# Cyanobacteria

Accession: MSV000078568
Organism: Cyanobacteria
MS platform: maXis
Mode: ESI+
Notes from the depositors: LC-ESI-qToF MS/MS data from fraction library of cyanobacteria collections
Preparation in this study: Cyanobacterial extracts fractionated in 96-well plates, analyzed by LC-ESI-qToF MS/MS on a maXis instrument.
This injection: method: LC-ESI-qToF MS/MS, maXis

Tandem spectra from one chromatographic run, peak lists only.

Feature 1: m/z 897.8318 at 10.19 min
226.954 295 / 286.981 502 / 459.060 318 /
495.302 383 / 499.154 260 / 557.172 318 /
583.253 999 / 584.257 341 / 655.276 781 /
656.272 601 / 683.300 264 / 697.340 333 /
711.332 387 / 895.483 433

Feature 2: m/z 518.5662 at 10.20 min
226.948 77 / 249.065 126 / 286.126 77 /
305.129 468 / 306.137 75 / 361.192 618 /
362.197 245 / 417.253 163 / 461.749 77 /
473.320 999 / 474.318 487 / 477.379 83 /
515.342 127 / 516.361 82

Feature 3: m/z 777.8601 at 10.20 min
104.104 600 / 265.199 564 / 352.180 635 /
398.334 635 / 413.262 999 / 439.381 788 /
488.293 564 / 511.396 600 / 713.442 611 /
757.516 647 / 774.620 623 / 775.486 564 /
775.574 776 / 775.609 894

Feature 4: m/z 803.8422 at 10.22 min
171.003 26 / 301.140 100 / 302.142 24 /
413.267 999 / 414.270 245 / 415.275 62

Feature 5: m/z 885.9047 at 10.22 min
173.139 37 / 226.947 49 / 301.139 52 /
362.922 44 / 413.266 330 / 414.270 64 /
435.191 36 / 494.568 521 / 495.301 999 /
495.571 371 / 496.304 337 / 502.313 36 /
548.505 38 / 821.598 59

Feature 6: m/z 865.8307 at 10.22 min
226.956 294 / 236.145 249 / 329.043 487 /
490.503 259 / 495.296 259 / 508.506 263 /
509.506 273 / 526.515 263 / 583.252 999 /
584.266 873 / 609.268 259 / 767.363 648 /
863.519 330 / 863.671 210

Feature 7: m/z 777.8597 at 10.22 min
104.101 642 / 159.080 516 / 184.075 999 /
185.076 526 / 251.123 494 / 272.196 516 /
305.176 505 / 393.296 915 / 414.279 536 /
451.349 589 / 522.556 578 / 648.496 631 /
713.382 747 / 713.453 505

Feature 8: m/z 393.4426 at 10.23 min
112.902 58 / 148.059 76 / 148.961 44 /
149.023 999 / 150.023 155 / 151.030 113 /
167.034 157 / 168.039 63 / 194.916 43 /
243.221 56 / 255.090 55 / 325.023 43 /
331.176 55 / 346.816 60

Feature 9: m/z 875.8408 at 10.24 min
451.376 466 / 535.402 221 / 614.487 156 /
615.496 812 / 616.502 298 / 631.491 257 /
715.359 143 / 743.406 361 / 744.402 151 /
839.497 206 / 841.514 999 / 842.514 420 /
857.500 347 / 858.514 257

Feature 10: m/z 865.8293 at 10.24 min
148.081 188 / 226.958 185 / 339.309 211 /
401.048 171 / 430.917 188 / 441.296 204 /
539.329 181 / 583.251 999 / 584.263 224 /
609.271 577 / 610.261 201 / 654.443 201 /
767.363 178 / 768.379 185

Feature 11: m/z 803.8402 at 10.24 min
125.038 77 / 226.952 117 / 301.142 118 /
302.141 103 / 313.277 101 / 413.267 999 /
413.343 80 / 413.933 92 / 414.269 282 /
530.387 85 / 577.434 107 / 664.926 85 /
720.637 82 / 733.546 87

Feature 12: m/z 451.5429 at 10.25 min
120.086 146 / 149.017 121 / 189.033 121 /
200.856 138 / 215.009 118 / 301.142 123 /
312.916 103 / 313.089 121 / 315.954 143 /
409.351 115 / 413.269 999 / 414.277 190 /
433.408 161 / 449.209 118

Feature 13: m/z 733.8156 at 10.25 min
116.071 724 / 147.998 680 / 149.058 695 /
149.880 738 / 179.064 796 / 273.265 825 /
305.178 695 / 466.533 709 / 479.189 781 /
537.325 709 / 566.877 709 / 620.974 753 /
645.516 999 / 699.007 854

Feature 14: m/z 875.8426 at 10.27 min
319.224 181 / 353.276 186 / 451.377 999 /
452.380 279 / 603.276 201 / 613.476 198 /
615.495 521 / 616.502 488 / 631.487 218 /
743.404 227 / 745.412 159 / 841.510 423 /
842.511 386 / 857.498 246

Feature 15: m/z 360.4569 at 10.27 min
109.097 824 / 116.070 894 / 149.021 771 /
153.076 614 / 158.964 999 / 161.139 666 /
226.955 456 / 265.138 614 / 316.275 736 /
320.202 631

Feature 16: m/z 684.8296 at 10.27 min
139.071 326 / 227.102 320 / 236.149 790 /
243.174 326 / 308.255 908 / 446.345 999 /
447.347 451 / 474.371 320 / 534.445 346 /
649.561 451 / 663.006 346 / 672.627 340 /
681.498 333 / 681.591 666

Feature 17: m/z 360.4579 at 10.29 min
158.962 601 / 161.136 300 / 226.950 999 /
237.056 346 / 248.722 255 / 275.158 261 /
285.300 229 / 291.145 242 / 341.311 235 /
358.363 333

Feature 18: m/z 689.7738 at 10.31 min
142.944 617 / 158.960 592 / 284.314 592 /
313.285 678 / 395.147 666 / 397.294 814 /
403.213 629 / 404.165 617 / 413.159 592 /
605.475 876 / 620.382 999 / 685.586 925 /
686.454 937 / 686.582 740

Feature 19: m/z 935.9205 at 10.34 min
161.134 307 / 226.951 381 / 313.272 418 /
348.094 280 / 466.540 407 / 524.813 312 /
609.508 296 / 655.333 999 / 656.346 545 /
683.357 835 / 767.364 323 / 865.521 793 /
866.510 365 / 933.507 381

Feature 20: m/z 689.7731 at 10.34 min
155.106 483 / 167.065 526 / 171.068 634 /
173.081 569 / 243.096 473 / 249.143 494 /
430.344 483 / 447.341 483 / 463.340 591 /
620.384 505 / 622.416 580 / 686.587 999 /
686.763 580 / 687.455 569

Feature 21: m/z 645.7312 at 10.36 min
108.085 762 / 151.115 863 / 164.920 999 /
165.090 762 / 173.080 762 / 226.951 897 /
232.920 863 / 238.182 762 / 261.192 813 /
273.256 796 / 294.239 846 / 304.266 796 /
423.234 796 / 444.214 762

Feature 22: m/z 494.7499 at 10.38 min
121.099 574 / 151.147 312 / 158.963 425 /
184.986 319 / 226.951 800 / 238.176 347 /
241.016 390 / 253.154 432 / 254.289 333 /
406.712 368 / 427.268 319 / 487.808 326 /
491.242 425 / 492.547 999

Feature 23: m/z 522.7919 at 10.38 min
97.102 391 / 142.935 999 / 144.937 391 /
185.890 318 / 199.136 311 / 214.148 420 /
270.322 398 / 388.847 318 / 463.476 318 /
480.506 311 / 481.287 753 / 518.672 355 /
520.314 420 / 520.579 608

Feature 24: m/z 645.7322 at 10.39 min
177.151 884 / 221.093 864 / 249.074 807 /
295.145 788 / 314.123 922 / 442.878 903 /
450.929 788 / 501.126 999 / 550.427 864 /
558.425 807 / 559.376 864 / 585.367 788 /
597.314 826 / 643.383 826

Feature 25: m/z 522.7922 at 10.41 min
142.936 999 / 184.888 276 / 270.313 659 /
278.176 244 / 289.914 266 / 320.856 282 /
388.851 324 / 409.651 244 / 480.522 287 /
480.696 335 / 481.275 297 / 486.275 266 /
520.364 441 / 520.484 329

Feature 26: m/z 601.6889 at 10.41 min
142.935 707 / 158.967 861 / 189.092 645 /
202.010 645 / 226.958 645 / 287.250 968 /
339.219 814 / 370.136 692 / 500.436 722 /
571.936 707 / 581.416 999 / 582.429 753 /
587.454 861 / 598.900 753

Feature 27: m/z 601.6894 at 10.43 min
285.149 661 / 287.199 718 / 289.138 675 /
310.189 577 / 341.178 563 / 362.928 831 /
465.307 577 / 516.464 648 / 533.224 591 /
581.440 563 / 588.466 704 / 599.299 563 /
599.377 999 / 599.427 957

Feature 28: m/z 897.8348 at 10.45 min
270.985 333 / 286.979 300 / 329.028 219 /
387.031 291 / 583.250 999 / 584.254 326 /
655.271 955 / 656.272 242 / 697.328 223 /
795.395 610 / 796.398 468 / 797.390 217 /
879.493 371 / 895.479 242

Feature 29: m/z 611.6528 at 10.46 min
172.113 610 / 173.151 999 / 206.126 666 /
214.154 874 / 219.103 652 / 284.303 805 /
395.296 624 / 472.753 722 / 510.573 666 /
542.838 708 / 576.383 708 / 592.396 638 /
608.537 624 / 609.378 791

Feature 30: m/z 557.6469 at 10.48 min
158.959 460 / 266.281 548 / 282.888 715 /
289.185 490 / 369.202 558 / 446.788 470 /
450.239 480 / 490.055 597 / 509.476 460 /
524.342 509 / 534.930 451 / 553.877 588 /
554.374 999 / 555.855 451
